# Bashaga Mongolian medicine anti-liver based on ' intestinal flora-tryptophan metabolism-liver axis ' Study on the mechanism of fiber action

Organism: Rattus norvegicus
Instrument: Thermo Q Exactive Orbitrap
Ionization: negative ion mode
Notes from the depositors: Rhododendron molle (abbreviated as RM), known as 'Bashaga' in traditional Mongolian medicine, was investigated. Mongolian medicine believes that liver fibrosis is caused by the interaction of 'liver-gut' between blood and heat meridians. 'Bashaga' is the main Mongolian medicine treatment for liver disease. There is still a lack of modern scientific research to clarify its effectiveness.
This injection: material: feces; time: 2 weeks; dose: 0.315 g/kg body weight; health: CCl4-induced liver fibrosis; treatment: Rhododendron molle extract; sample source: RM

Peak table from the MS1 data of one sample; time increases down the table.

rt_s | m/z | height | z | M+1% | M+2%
537 | 494.3572 | 3.5e4 | - | - | -
539 | 433.2956 | 3.1e5 | 1 | 28 | -
539 | 554.3170 | 2.4e5 | 1 | 30 | -
539 | 739.4109 | 2.4e5 | 1 | 39 | -
539 | 480.3091 | 1.6e5 | - | - | -
539 | 602.3555 | 1.3e5 | 1 | 39 | -
539 | 500.2661 | 1.1e5 | - | - | -
539 | 265.1807 | 1.0e5 | - | - | -
539 | 319.2275 | 9.4e4 | - | - | -
539 | 234.8193 | 7.9e4 | - | - | -
539 | 371.2432 | 7.2e4 | - | - | -
539 | 394.8903 | 6.0e4 | - | - | -
539 | 217.8648 | 6.0e4 | - | - | -
539 | 326.9031 | 5.9e4 | - | - | -
539 | 209.9182 | 5.8e4 | - | - | -
539 | 567.2024 | 5.1e4 | - | - | -
539 | 343.2484 | 4.7e4 | - | - | -
539 | 509.3259 | 3.8e4 | - | - | -
539 | 242.8872 | 3.4e4 | - | - | -
539 | 550.2811 | 3.2e4 | - | - | -
541 | 299.0953 | 5.4e5 | - | - | -
541 | 328.0980 | 5.0e5 | - | - | -
541 | 404.2800 | 2.9e5 | - | - | -
541 | 455.2412 | 1.6e5 | - | - | -
541 | 447.3306 | 9.0e4 | - | - | -
541 | 325.1993 | 8.3e4 | - | - | -
541 | 411.8805 | 5.5e4 | - | - | -
541 | 225.8967 | 5.3e4 | - | - | -
541 | 236.8166 | 3.8e4 | - | - | -
541 | 249.9965 | 3.5e4 | - | - | -
541 | 252.9159 | 3.2e4 | - | - | -
543 | 412.3428 | 3.1e5 | - | - | -
543 | 469.3315 | 7.8e4 | - | - | -
543 | 458.0659 | 4.5e4 | - | - | -
543 | 116.9314 | 4.5e4 | - | - | -
546 | 271.2277 | 5.4e5 | 1 | 18 | -
546 | 477.3580 | 5.0e5 | 1 | 39 | -
546 | 430.2993 | 3.2e5 | - | - | -
546 | 463.3790 | 2.9e5 | 1 | 36 | -
546 | 434.1524 | 1.5e5 | - | - | -
546 | 496.3750 | 1.4e5 | - | - | -
546 | 673.5402 | 5.3e4 | - | - | -
546 | 217.8533 | 3.3e4 | - | - | -
548 | 462.0973 | 3.6e5 | - | - | -
548 | 507.3166 | 3.0e5 | - | - | -
548 | 476.3331 | 2.1e5 | - | - | -
548 | 347.2587 | 1.9e5 | 1 | 27 | -
548 | 298.2386 | 1.9e5 | - | - | -
548 | 420.1550 | 1.9e5 | - | - | -
548 | 447.1895 | 1.9e5 | - | - | -
548 | 331.2310 | 1.8e5 | - | - | -
548 | 410.2520 | 1.8e5 | - | - | -
548 | 401.1828 | 1.8e5 | - | - | -
548 | 405.2602 | 1.1e5 | - | - | -
548 | 442.1895 | 1.1e5 | - | - | -
548 | 524.3069 | 7.7e4 | - | - | -
548 | 345.2442 | 4.2e4 | - | - | -
548 | 147.9618 | 3.4e4 | - | - | -
550 | 538.1285 | 4.7e5 | - | - | -
550 | 494.1892 | 4.5e5 | - | - | -
550 | 536.1315 | 4.1e5 | - | - | -
550 | 503.3447 | 2.4e5 | - | - | -
550 | 523.2205 | 2.1e5 | - | - | -
550 | 557.2005 | 9.0e4 | - | - | -
550 | 323.2588 | 7.4e4 | - | - | -
550 | 495.3689 | 6.4e4 | - | - | -
550 | 533.3841 | 5.8e4 | - | - | -
552 | 295.2275 | 5.2e5 | 1 | 17 | -
552 | 457.3320 | 5.0e5 | - | - | -
552 | 476.2777 | 4.2e5 | 1 | 29 | -
552 | 459.3477 | 3.8e5 | 1 | 36 | -
552 | 504.2184 | 2.0e5 | - | - | -
552 | 489.3582 | 9.7e4 | - | - | -
552 | 435.3483 | 8.3e4 | - | - | -
552 | 405.2840 | 8.0e4 | - | - | -
552 | 311.2012 | 7.5e4 | - | - | -
552 | 520.2115 | 5.3e4 | - | - | -
552 | 552.4015 | 5.3e4 | - | - | -
552 | 677.5224 | 3.5e4 | - | - | -
552 | 177.0911 | 3.3e4 | - | - | -
554 | 337.1993 | 4.0e5 | - | - | -
554 | 459.3111 | 1.7e5 | - | - | -
554 | 387.2901 | 9.6e4 | - | - | -
554 | 537.2884 | 7.6e4 | - | - | -
554 | 432.3196 | 6.2e4 | - | - | -
554 | 264.9443 | 4.1e4 | - | - | -
556 | 521.2927 | 3.8e5 | 1 | 28 | -
556 | 473.3271 | 1.8e5 | - | - | -
556 | 517.0560 | 9.6e4 | - | - | -
556 | 166.0216 | 5.5e4 | - | - | -
559 | 434.1523 | 5.6e5 | 1 | 18 | 29
559 | 621.5065 | 5.2e5 | - | - | -
559 | 442.2950 | 5.2e5 | 1 | 31 | -
559 | 467.1563 | 4.2e5 | - | - | -
559 | 701.4496 | 4.1e5 | 1 | 44 | -
559 | 453.3006 | 4.0e5 | 1 | 42 | -
559 | 464.0936 | 4.0e5 | - | - | -
559 | 114.9327 | 3.8e5 | - | - | -
559 | 479.3370 | 3.7e5 | - | - | -
559 | 285.0429 | 3.4e5 | - | - | -
559 | 335.2357 | 3.4e5 | - | - | -
559 | 440.1865 | 3.2e5 | - | - | -
559 | 499.1087 | 3.1e5 | 1 | 30 | -
559 | 652.4347 | 3.0e5 | - | - | -
559 | 428.1864 | 2.7e5 | 1 | 37 | -
559 | 580.3334 | 2.3e5 | - | - | -
559 | 461.3270 | 2.2e5 | - | - | -
559 | 689.4936 | 2.2e5 | - | - | -
559 | 444.1807 | 1.9e5 | - | - | -
559 | 389.1549 | 1.9e5 | - | - | -
559 | 546.2517 | 1.8e5 | - | - | -
559 | 363.2211 | 1.7e5 | - | - | -
559 | 568.3608 | 1.7e5 | - | - | -
559 | 497.2901 | 1.6e5 | - | - | -
559 | 464.1791 | 1.4e5 | - | - | -
559 | 422.1280 | 1.4e5 | - | - | -
559 | 442.1652 | 1.4e5 | - | - | -
559 | 380.1866 | 1.3e5 | - | - | -
559 | 451.1423 | 1.2e5 | - | - | -
559 | 383.2198 | 1.2e5 | - | - | -
559 | 457.1420 | 1.1e5 | - | - | -
559 | 179.8408 | 1.0e5 | - | - | -
559 | 433.2706 | 9.8e4 | - | - | -
559 | 482.1671 | 9.8e4 | - | - | -
559 | 177.8438 | 8.5e4 | - | - | -
559 | 471.2721 | 5.6e4 | - | - | -
559 | 609.4718 | 5.4e4 | - | - | -
559 | 391.2704 | 4.8e4 | - | - | -
559 | 391.1537 | 4.7e4 | - | - | -
559 | 171.0652 | 3.5e4 | - | - | -
561 | 455.3162 | 5.7e5 | 1 | 37 | -
561 | 467.1722 | 4.3e5 | 1 | 26 | 21
561 | 491.3373 | 4.2e5 | 1 | 28 | -
561 | 447.1893 | 3.2e5 | 1 | 18 | 41
561 | 299.2816 | 2.8e5 | - | - | -
561 | 475.3391 | 2.6e5 | - | - | -
561 | 433.2956 | 2.5e5 | - | - | -
561 | 443.3162 | 2.5e5 | - | - | -
561 | 298.2390 | 2.0e5 | - | - | -
561 | 428.1173 | 1.2e5 | - | - | -
561 | 416.1737 | 1.2e5 | - | - | -
561 | 603.4250 | 9.3e4 | - | - | -
561 | 403.1790 | 9.0e4 | - | - | -
561 | 418.1722 | 7.4e4 | - | - | -
563 | 745.4341 | 2.6e5 | 1 | 48 | -
563 | 461.3634 | 1.8e5 | - | - | -
563 | 481.1694 | 1.6e5 | - | - | -
563 | 539.3348 | 1.1e5 | - | - | -
563 | 718.4139 | 9.3e4 | - | - | -
563 | 567.0950 | 8.8e4 | - | - | -
563 | 526.3743 | 6.3e4 | - | - | -
563 | 265.1476 | 5.8e4 | - | - | -
563 | 539.3040 | 4.3e4 | - | - | -
565 | 447.3114 | 2.2e5 | - | - | -
565 | 496.3276 | 2.0e5 | - | - | -
565 | 503.2092 | 1.9e5 | - | - | -
565 | 118.8983 | 1.8e5 | - | - | -
565 | 425.2670 | 1.1e5 | - | - | -
565 | 522.3903 | 8.7e4 | - | - | -
565 | 535.1581 | 7.1e4 | - | - | -
565 | 120.8954 | 7.1e4 | - | - | -
565 | 508.3723 | 7.0e4 | - | - | -
565 | 515.1760 | 6.8e4 | - | - | -
565 | 655.3454 | 6.2e4 | - | - | -
565 | 562.4213 | 6.1e4 | - | - | -
565 | 360.2540 | 6.1e4 | - | - | -
567 | 476.3331 | 4.8e5 | - | - | -
567 | 583.4571 | 4.4e5 | 1 | 32 | -
567 | 413.2676 | 2.8e5 | - | - | -
567 | 459.2728 | 2.3e5 | - | - | -
567 | 336.2542 | 2.3e5 | 1 | 35 | -
567 | 216.8800 | 1.5e5 | - | - | -
567 | 533.2572 | 1.4e5 | 1 | 31 | -
567 | 454.2807 | 1.4e5 | - | - | -
567 | 146.9224 | 1.2e5 | - | - | -
567 | 527.3038 | 1.2e5 | - | - | -
567 | 394.8902 | 8.3e4 | - | - | -
567 | 326.9030 | 8.1e4 | - | - | -
567 | 152.8854 | 7.7e4 | - | - | -
567 | 148.9690 | 6.5e4 | - | - | -
567 | 258.9155 | 6.3e4 | - | - | -
567 | 182.9184 | 6.1e4 | - | - | -
567 | 138.8888 | 5.8e4 | - | - | -
567 | 180.8390 | 4.3e4 | - | - | -
569 | 409.2957 | 1.8e5 | - | - | -
569 | 551.3432 | 1.3e5 | - | - | -
569 | 345.2435 | 1.2e5 | - | - | -
569 | 399.2664 | 1.1e5 | - | - | -
569 | 488.1546 | 9.6e4 | - | - | -
569 | 160.9344 | 5.2e4 | - | - | -
569 | 361.2588 | 4.4e4 | - | - | -
569 | 490.1518 | 3.8e4 | - | - | -
571 | 389.2695 | 3.7e5 | - | - | -
571 | 245.8943 | 3.3e5 | - | - | -
571 | 415.3174 | 1.6e5 | - | - | -
571 | 432.3073 | 1.6e5 | - | - | -
571 | 312.2543 | 1.3e5 | - | - | -
571 | 224.9082 | 7.9e4 | - | - | -
571 | 369.3118 | 6.3e4 | - | - | -
571 | 541.3164 | 5.5e4 | - | - | -
